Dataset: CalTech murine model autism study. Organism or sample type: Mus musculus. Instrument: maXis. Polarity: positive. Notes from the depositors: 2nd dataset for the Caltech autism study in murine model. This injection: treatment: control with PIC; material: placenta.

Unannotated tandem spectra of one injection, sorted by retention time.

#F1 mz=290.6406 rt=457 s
(86.0982,48) (86.9761,31) (95.0507,45) (97.1016,35) (109.0678,37) (118.9288,51) (120.0265,51) (125.0029,33) (135.0842,33) (149.0140,31) (154.9425,37) (162.9015,31) (172.9543,43) (184.0753,100) (198.9666,51) (216.9745,83) (221.0046,47) (236.0811,33) (240.1006,47) (264.0659,43) (271.2800,32) (289.1404,41)

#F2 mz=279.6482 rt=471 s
(86.0953,17) (88.0381,21) (106.0047,22) (118.9228,20) (125.0021,53) (128.9867,17) (136.9311,48) (137.0264,19) (149.0168,35) (172.9503,47) (180.9588,22) (181.0038,19) (181.0224,17) (184.0763,79) (198.9698,42) (203.9987,17) (216.9806,27) (240.1012,100) (241.1016,23) (250.1105,18) (265.9999,23) (277.0356,30)

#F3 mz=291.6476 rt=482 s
(86.0983,86) (89.0578,73) (112.9955,86) (118.9187,100) (125.0091,78) (136.9323,68) (158.0042,62) (159.9272,59) (166.0660,65) (170.0481,84) (172.9915,86) (173.0718,57) (184.0567,70) (192.2020,81) (195.9947,70) (218.9365,86) (240.1234,78) (243.0365,62) (246.9898,92) (264.8588,59) (267.9967,78) (272.9450,62)

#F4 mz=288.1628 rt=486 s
(87.0430,17) (93.0714,13) (107.0750,15) (118.9775,16) (130.9995,28) (136.9352,28) (150.0853,20) (154.9440,35) (162.9492,19) (167.0517,14) (171.0150,14) (184.0720,57) (200.9673,16) (214.9838,20) (221.0470,20) (240.1008,100) (258.0434,26) (267.8484,17) (268.1583,14) (268.2981,17) (277.1579,50) (285.8408,20)

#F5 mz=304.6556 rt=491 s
(86.0954,29) (117.0692,55) (129.0727,41) (133.0955,46) (134.1221,30) (149.0199,70) (167.0477,32) (172.9430,36) (180.9556,45) (184.0676,100) (190.9661,30) (202.2421,30) (231.9622,45) (240.1031,33) (246.0060,36) (246.9917,32) (254.0409,39) (256.0087,33) (257.0102,43) (275.1044,33) (277.0539,41) (280.2520,30)

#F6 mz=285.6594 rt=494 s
(95.0862,23) (104.1060,21) (111.1147,12) (131.0016,12) (149.0077,10) (155.1924,16) (184.0734,42) (198.9703,26) (213.9534,14) (226.2549,13) (228.9758,18) (240.0978,10) (244.0196,13) (246.9915,12) (268.1516,18) (268.2990,13) (269.8448,15) (276.8326,12) (276.8537,14) (277.0879,13) (277.1581,100) (278.9958,13)

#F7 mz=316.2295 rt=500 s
(95.0837,15) (109.0880,9) (127.1519,10) (135.1185,9) (137.0979,8) (149.0552,19) (193.0385,9) (212.2355,26) (213.2150,8) (231.0559,10) (244.8849,11) (259.1582,13) (268.1499,10) (270.2284,11) (270.9318,12) (271.2257,9) (280.8921,11) (294.1440,8) (296.1888,14) (310.0535,12) (313.6652,8) (316.2315,100)

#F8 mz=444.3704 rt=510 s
(85.0292,25) (99.0828,5) (104.1085,5) (122.0283,4) (144.1002,4) (145.0531,7) (147.0782,4) (162.0961,4) (175.1695,4) (230.0092,3) (285.1283,4) (310.9108,4) (312.0838,5) (314.0840,3) (337.2114,4) (374.1944,4) (398.7629,7) (399.2742,7) (407.7672,4) (409.1557,5) (409.7316,4) (444.3666,100)

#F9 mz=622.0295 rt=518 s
(104.0976,4) (184.0704,4) (204.1147,5) (243.9347,6) (289.9469,4) (294.2415,4) (322.2434,4) (329.9570,4) (333.9724,4) (337.1028,5) (349.2378,8) (413.9779,4) (469.3857,5) (476.0002,5) (477.9962,4) (511.1412,4) (540.0046,11) (540.6282,4) (570.0779,4) (604.0083,3) (619.3715,5) (622.0248,100)

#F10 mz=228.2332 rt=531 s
(97.0996,9) (115.9644,7) (117.9796,11) (127.9664,4) (141.0700,9) (143.9951,15) (166.9955,8) (167.0251,6) (178.9223,12) (181.0353,9) (186.1951,8) (186.9793,6) (204.9568,8) (228.2332,100)

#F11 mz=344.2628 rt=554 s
(77.0024,6) (103.0379,6) (119.0851,7) (158.9294,5) (163.0818,4) (188.9728,4) (231.0490,4) (255.0758,4) (257.1618,7) (257.2336,4) (275.2118,5) (279.1262,8) (298.2220,5) (298.2637,12) (298.9578,5) (300.8688,5) (304.2875,4) (329.2310,6) (334.1020,9) (334.8716,4) (341.8940,7) (344.2615,100)

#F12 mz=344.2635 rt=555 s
(81.0701,10) (101.0417,8) (109.1002,9) (119.0826,10) (122.0807,8) (133.1025,6) (146.9946,6) (181.0842,7) (240.2720,10) (244.9235,10) (298.2618,10) (299.2513,11) (312.9710,12) (314.9144,7) (323.2652,6) (327.0009,9) (327.1990,8) (327.2650,6) (340.9723,7) (342.2857,10) (342.3414,8) (344.2630,100)

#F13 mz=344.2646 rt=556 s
(111.1147,5) (119.0873,13) (131.9330,5) (133.1030,4) (147.8605,5) (173.0815,4) (173.0969,4) (186.0875,5) (215.7926,5) (240.2654,19) (249.0917,6) (255.2203,4) (264.2702,4) (276.1355,5) (293.9619,7) (298.2558,14) (320.2024,5) (328.8589,4) (329.2449,9) (342.2132,5) (342.2684,13) (344.2643,100)

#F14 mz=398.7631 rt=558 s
(86.1003,24) (98.1041,15) (104.1094,13) (117.1563,12) (192.8909,13) (225.0991,11) (285.1208,13) (295.1913,15) (319.1930,18) (329.1483,12) (331.2208,24) (337.1664,25) (337.2037,100) (338.2126,29) (342.2446,13) (355.2159,24) (366.1064,15) (380.6865,14) (387.7785,12) (388.2862,15) (397.2383,14) (398.7619,39)

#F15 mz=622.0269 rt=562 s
(81.0715,6) (185.0936,4) (244.0320,4) (254.9258,4) (267.9469,8) (290.9307,4) (391.9912,4) (415.9696,4) (477.9849,6) (533.8085,5) (540.0110,8) (560.1702,5) (576.8611,4) (579.4662,4) (601.2538,4) (604.3732,4) (619.2348,5) (619.3981,6) (619.4390,8) (620.3658,9) (620.4305,6) (622.0275,100)

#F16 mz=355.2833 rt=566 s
(75.0297,4) (99.0627,5) (103.0587,4) (107.0536,5) (116.0733,6) (142.1197,6) (175.0883,6) (251.1388,4) (253.2121,4) (288.9165,4) (292.0224,5) (298.0646,4) (320.9616,4) (330.8847,4) (330.9500,7) (332.3138,9) (333.2445,5) (333.7550,6) (343.2502,6) (352.8421,4) (353.2455,4) (355.2835,100)

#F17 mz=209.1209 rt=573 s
(86.9798,7) (91.0566,4) (93.0684,4) (121.1015,5) (125.9395,4) (125.9881,5) (131.0061,7) (143.9954,11) (149.0160,12) (149.0587,7) (162.0109,6) (167.0281,9) (181.1051,15) (185.0247,5) (186.9844,4) (190.1107,6) (191.1196,9) (200.1163,10) (204.1897,4) (205.1426,4) (206.0341,4) (209.1203,100)

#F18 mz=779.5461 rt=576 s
(125.0009,5) (184.0728,31) (209.1176,2) (337.2078,6) (338.2097,3) (344.2006,3) (355.2235,2) (385.2743,4) (398.2623,8) (398.7646,7) (399.2730,2) (401.2683,100) (402.2687,22) (403.2676,4) (478.3283,2) (479.3340,3) (587.9033,4) (588.3987,2) (588.9045,3) (721.4828,3) (776.5622,4) (777.5459,3)

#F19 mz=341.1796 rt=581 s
(81.0708,16) (95.0853,13) (110.9762,13) (170.9862,9) (172.0884,11) (175.0477,9) (195.0763,14) (243.0446,10) (260.8237,12) (266.2575,7) (284.9639,10) (300.9859,11) (307.6876,10) (308.2529,19) (323.1317,15) (326.2639,6) (339.1612,10) (339.2454,10) (339.2889,20) (341.1775,100)

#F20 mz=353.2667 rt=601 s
(77.0091,5) (124.9967,5) (131.0860,5) (131.1077,4) (142.0786,7) (179.0139,5) (182.0710,10) (184.0750,40) (185.0784,11) (209.0838,5) (264.2346,6) (264.2702,38) (313.2860,7) (315.1833,4) (329.2690,5) (331.3015,19) (332.3181,7) (343.2845,27) (350.6927,8) (351.1177,6) (351.2295,83) (353.2668,100)

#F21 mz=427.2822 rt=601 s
(125.1379,8) (140.9875,8) (189.0245,8) (189.1229,8) (191.0170,8) (226.0067,6) (247.0246,7) (309.1485,9) (311.1990,7) (325.1112,8) (331.1658,8) (331.2191,9) (332.2164,10) (343.1908,27) (367.1946,35) (398.7642,9) (417.8833,8) (420.1299,7) (424.7722,13) (425.2136,12) (425.3464,9) (427.2795,100)

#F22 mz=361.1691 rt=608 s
(143.0003,22) (155.0031,21) (157.0201,21) (163.9878,16) (167.0020,20) (174.9861,27) (179.0016,18) (179.0159,23) (181.0134,23) (189.0101,37) (193.0333,17) (195.0098,16) (201.0039,17) (203.0195,28) (211.0279,16) (223.0240,32) (225.0181,21) (237.0730,26) (241.0390,18) (277.0717,18) (359.1655,30) (361.1706,100)

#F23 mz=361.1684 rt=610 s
(142.9813,17) (154.9982,18) (166.9992,24) (169.0178,37) (174.9893,21) (177.0197,17) (181.0190,14) (183.0343,34) (189.0072,36) (191.0098,20) (193.0561,16) (201.0066,19) (203.0361,20) (216.0390,20) (219.0357,18) (229.0358,18) (243.0531,15) (249.0434,15) (263.0569,46) (265.0752,18) (359.1682,41) (361.1689,100)

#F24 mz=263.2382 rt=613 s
(81.0707,32) (97.0680,45) (109.1039,31) (113.0893,31) (123.1142,77) (196.1739,35) (200.1811,30) (207.1225,41) (211.1139,35) (217.9854,25) (223.0501,27) (245.0737,38) (245.2243,100) (256.1433,34)

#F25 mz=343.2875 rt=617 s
(86.0980,9) (99.1158,3) (124.9995,7) (146.9952,3) (173.1171,5) (177.1642,3) (183.9471,4) (184.0067,3) (184.0742,100) (184.1380,3) (194.1939,4) (225.9331,4) (236.8694,4) (264.2682,76) (265.2699,11) (266.2823,4) (294.7127,5) (322.2603,5) (322.7647,4) (337.2090,10) (341.2753,3) (343.2905,4)

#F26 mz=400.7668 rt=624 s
(86.0966,9) (141.0338,9) (150.0475,8) (184.0749,96) (185.0751,15) (255.0135,13) (313.0341,8) (331.2153,14) (337.1978,12) (339.2227,25) (355.2172,10) (357.2442,10) (370.9298,10) (371.2574,16) (379.2734,8) (380.2487,14) (381.2547,14) (389.2577,100) (389.7564,26) (390.2392,20) (390.7588,26) (398.7638,23)

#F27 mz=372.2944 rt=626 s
(76.0203,4) (82.0715,5) (83.0869,4) (109.1030,12) (118.9222,5) (136.9322,5) (198.9695,9) (199.9761,4) (216.9784,10) (244.1311,4) (252.1524,4) (268.3003,22) (285.2498,8) (292.3038,7) (309.2737,6) (315.1609,4) (326.2829,6) (327.2896,5) (331.2586,4) (337.1606,6) (359.7149,4) (372.2959,100)

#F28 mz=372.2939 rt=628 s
(86.0918,6) (97.1035,9) (105.0008,5) (125.1341,8) (136.9311,8) (147.0668,5) (180.9559,16) (198.9651,12) (248.1519,5) (264.2743,8) (265.2562,8) (268.3005,32) (269.3030,8) (293.9360,5) (314.2011,6) (326.2752,10) (334.0978,5) (355.1268,6) (362.2617,16) (370.2916,6) (370.3485,11) (372.2963,100)

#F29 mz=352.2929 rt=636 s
(85.1004,7) (86.1019,5) (113.0787,4) (124.1113,6) (124.9749,5) (125.0050,11) (131.0895,4) (135.1161,5) (165.0002,5) (172.9990,5) (184.0754,100) (208.2173,4) (238.0454,4) (256.2597,12) (264.2691,66) (265.2769,17) (331.3018,8) (334.3161,5) (343.2194,6) (343.2593,7) (343.2893,29) (343.7832,4)

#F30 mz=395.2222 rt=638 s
(146.9952,19) (174.9910,33) (179.0164,19) (184.9853,30) (189.0076,59) (191.0004,20) (203.0225,24) (209.0947,21) (263.0314,17) (331.1740,25) (333.1718,20) (349.1932,87) (351.1865,19) (353.2809,30) (354.2775,23) (367.1993,88) (368.2008,21) (372.2060,100) (373.2124,49) (374.1973,31) (390.2204,22) (393.3027,28)

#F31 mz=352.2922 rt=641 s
(86.0911,4) (90.9785,8) (95.0167,3) (99.0614,3) (107.0599,3) (113.1311,4) (117.0810,4) (124.9979,13) (163.1111,4) (184.0740,100) (185.0735,5) (239.2375,4) (256.2654,3) (258.2314,4) (264.2121,4) (264.2690,48) (265.2692,6) (308.2513,4) (331.2996,9) (331.7514,4) (343.2922,7) (343.7911,5)

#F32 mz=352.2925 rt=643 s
(75.0257,16) (88.0767,9) (95.0831,9) (117.0741,12) (121.0939,8) (125.0045,8) (131.0547,7) (165.0502,8) (165.0910,8) (184.0733,100) (185.0782,15) (239.2280,6) (243.8976,7) (256.2697,21) (264.2675,100) (265.2792,25) (295.2740,9) (331.2590,8) (331.3068,29) (343.2859,25) (347.0171,9) (348.3339,8)

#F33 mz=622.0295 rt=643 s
(162.9512,6) (175.1319,6) (246.0551,6) (246.9245,4) (274.0516,6) (329.9604,5) (331.9539,5) (333.3125,4) (351.9727,5) (413.9790,4) (415.9793,5) (456.2588,4) (477.9937,10) (481.9677,4) (500.3870,4) (505.4879,5) (540.0142,6) (558.0192,6) (619.3610,10) (619.5370,5) (620.1218,4) (622.0294,100)

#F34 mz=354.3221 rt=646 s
(85.1032,10) (97.1029,8) (116.9707,8) (119.0713,9) (125.0024,12) (125.1234,9) (131.0914,12) (148.0856,11) (149.1014,18) (155.1642,9) (184.0744,100) (205.2009,12) (221.1004,9) (224.1677,12) (256.2666,11) (264.2696,53) (265.2754,13) (331.3066,36) (332.3077,30) (343.2632,10) (343.2860,11) (343.8913,12)

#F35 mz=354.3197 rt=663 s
(77.0063,43) (95.0176,13) (99.0440,12) (105.0403,13) (111.1219,13) (118.0724,12) (157.0177,14) (163.1135,11) (180.0733,11) (184.0743,88) (212.9837,14) (264.2702,41) (265.2704,35) (290.9256,12) (295.0968,14) (313.2385,14) (313.2974,15) (331.3029,45) (332.3171,21) (332.8819,14) (349.3172,12) (354.3181,100)

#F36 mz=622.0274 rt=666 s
(116.9225,5) (121.0262,4) (125.9962,5) (142.9973,4) (242.2416,4) (245.2271,5) (246.9242,7) (253.0431,5) (285.9470,9) (292.8556,4) (333.9464,5) (373.9585,4) (413.9756,10) (414.9777,6) (540.0168,12) (552.8677,4) (572.5608,6) (589.7990,4) (619.3655,8) (619.4932,4) (620.3823,7) (622.0268,100)

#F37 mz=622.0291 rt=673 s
(144.9925,7) (164.9635,5) (184.0638,5) (268.9950,6) (269.9348,6) (274.0984,5) (287.9449,6) (289.9493,8) (316.9335,5) (332.9360,7) (333.9422,6) (349.9600,5) (393.9753,6) (475.9913,6) (486.1510,6) (495.9940,6) (540.0099,12) (558.0143,6) (618.4030,6) (619.3613,8) (620.3630,6) (622.0298,100)

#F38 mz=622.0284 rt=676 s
(87.0461,4) (95.0083,4) (144.8114,7) (155.0235,5) (233.1894,5) (234.1853,5) (240.1087,5) (247.9315,4) (311.9488,4) (331.9591,4) (415.9699,5) (432.7656,4) (476.0073,4) (477.9897,8) (492.2166,5) (540.0061,6) (554.6320,5) (573.3613,8) (598.9992,4) (605.5609,4) (619.3658,11) (622.0267,100)

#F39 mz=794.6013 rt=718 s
(124.9992,6) (131.0862,2) (184.0743,100) (185.0770,12) (605.5427,9) (606.5536,5) (607.5587,3) (651.5334,7) (652.5426,3) (653.5507,9) (654.5581,3) (731.5040,3) (790.5729,6) (790.6102,4) (791.5377,5) (791.5770,7) (792.5787,7) (794.6044,26)

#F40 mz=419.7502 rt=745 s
(85.1033,45) (124.9780,19) (124.9979,22) (127.1481,25) (149.0249,93) (163.0004,21) (163.0181,41) (181.0198,31) (184.0736,100) (185.0800,24) (190.9995,17) (203.0175,29) (205.0190,23) (223.0267,24) (233.0355,18) (249.0478,44) (359.1681,28) (361.1702,60) (363.1606,42) (364.1629,18) (366.1548,21) (368.2878,18)

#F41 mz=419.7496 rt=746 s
(86.0964,34) (124.9988,77) (127.1476,100) (149.0231,93) (155.9837,26) (157.0158,28) (169.0146,27) (176.9946,26) (181.0410,33) (184.0104,25) (184.0729,83) (189.0102,35) (197.0545,30) (235.0998,28) (241.0322,35) (249.0482,43) (255.0574,32) (344.6884,45) (358.1742,25) (361.1670,96) (362.1729,27) (389.7061,39)

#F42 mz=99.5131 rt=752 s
(97.0112,100) (99.5118,18)

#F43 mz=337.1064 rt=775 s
(89.0643,9) (111.0894,17) (155.0031,7) (183.0305,7) (190.9062,7) (199.0952,6) (203.0158,11) (220.8910,5) (256.0262,8) (273.8763,5) (304.8484,11) (314.7757,8) (314.9200,8) (323.1629,6) (323.7173,8) (329.9677,7) (335.1957,6) (335.2256,6) (337.1048,100)

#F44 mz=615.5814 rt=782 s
(132.9861,2) (175.1246,2) (203.0942,2) (215.9533,2) (276.8015,2) (293.2070,2) (300.3078,2) (319.2077,2) (342.8664,2) (389.2471,2) (398.8159,2) (401.0524,2) (447.2742,2) (506.3612,2) (537.8770,3) (567.5687,3) (569.5806,2) (605.8750,2) (611.8892,2) (612.7279,2) (613.3765,2) (615.5825,100)

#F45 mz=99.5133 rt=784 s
(79.0011,31) (89.0042,29) (96.9908,14) (97.0104,100) (98.0106,18)

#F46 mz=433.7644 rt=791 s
(124.9977,32) (131.0018,17) (140.9841,20) (142.9978,17) (153.9928,21) (159.0006,26) (163.0179,34) (167.0047,21) (181.0299,22) (182.9942,17) (184.0717,100) (199.0003,16) (204.0125,19) (211.0226,18) (227.0449,19) (228.9383,17) (267.0533,17) (361.1696,38) (362.1766,34) (363.1631,21) (367.2078,17) (432.2345,21)

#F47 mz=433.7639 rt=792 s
(86.0964,43) (125.0016,39) (133.1006,26) (163.0147,37) (167.0027,40) (170.9996,26) (171.0369,24) (174.9948,39) (177.0242,23) (181.0209,35) (184.0736,100) (189.0056,46) (193.0002,23) (223.0291,42) (233.9691,23) (235.0282,29) (240.0948,34) (358.1750,32) (359.1746,46) (361.1617,74) (363.1590,40) (407.7342,23)

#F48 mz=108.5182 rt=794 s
(90.9484,20) (98.0144,100) (106.0141,35)

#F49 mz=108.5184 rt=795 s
(89.0027,16) (97.0115,13) (97.9497,19) (98.0148,100) (101.0056,15) (106.0161,44)

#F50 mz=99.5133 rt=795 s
(74.9398,3) (78.9996,7) (84.9944,6) (88.0037,18) (97.0109,100) (98.0079,23)

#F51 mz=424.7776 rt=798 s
(86.0950,7) (125.0014,5) (163.0164,6) (172.9532,5) (181.0204,5) (184.0757,8) (189.0110,5) (194.0564,4) (202.0293,4) (213.9535,5) (331.2202,12) (337.1720,4) (343.1951,100) (344.1936,6) (345.2121,5) (359.2509,13) (361.2075,61) (362.1829,5) (362.2141,12) (373.1513,4) (395.7664,5) (424.7794,55)

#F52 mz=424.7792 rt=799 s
(86.0968,8) (125.0022,10) (162.9926,4) (163.0146,14) (184.0731,9) (197.0846,4) (223.0695,4) (313.2048,6) (314.2056,4) (331.2128,13) (337.1731,9) (337.2098,5) (341.2378,4) (343.1942,100) (344.2003,20) (359.2510,6) (361.2050,50) (362.2139,8) (384.2126,4) (401.7332,4) (407.7519,5) (424.7764,76)

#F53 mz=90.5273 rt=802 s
(79.0188,13) (86.0152,9) (86.0771,6) (87.0058,53) (87.9152,7) (88.0041,19) (88.0255,100)

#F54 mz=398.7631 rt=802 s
(86.0981,6) (125.0012,5) (163.0154,8) (179.0698,3) (184.0737,9) (250.9375,3) (295.1951,3) (296.0676,3) (311.1863,2) (313.2054,9) (319.0685,4) (319.1966,12) (331.2172,20) (337.2063,100) (338.2063,15) (339.2228,7) (341.1939,3) (355.2166,24) (356.2202,4) (357.2246,4) (359.2396,3) (398.7631,36)

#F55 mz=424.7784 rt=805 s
(163.0172,12) (175.0259,7) (184.0756,7) (189.0434,13) (229.0708,8) (265.2823,9) (283.1422,11) (313.1980,10) (331.2151,12) (333.1561,7) (339.1743,7) (339.2180,8) (343.1944,100) (344.2002,17) (359.2470,8) (361.2071,62) (362.2118,18) (395.7606,8) (404.7767,11) (421.8592,7) (422.3708,7) (424.7807,72)

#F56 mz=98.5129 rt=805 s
(87.0038,71) (88.0233,6) (95.0128,8) (96.0097,100) (96.1171,4) (97.0087,13)

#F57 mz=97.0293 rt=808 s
(78.0029,11) (85.0046,10) (87.0063,100) (95.0064,10)

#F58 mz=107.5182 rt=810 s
(86.0083,100) (86.0253,25) (87.0050,26) (90.9024,26) (93.0193,20) (94.9969,15) (95.0128,99) (96.0123,16)

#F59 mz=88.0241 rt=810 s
(78.0014,15) (86.0079,100) (86.1044,14)

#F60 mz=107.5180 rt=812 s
(84.0390,57) (86.0085,100) (87.0063,50) (93.0224,49) (95.0124,77) (96.0143,74) (98.0161,43) (99.0139,67) (102.0238,49) (104.0173,63)
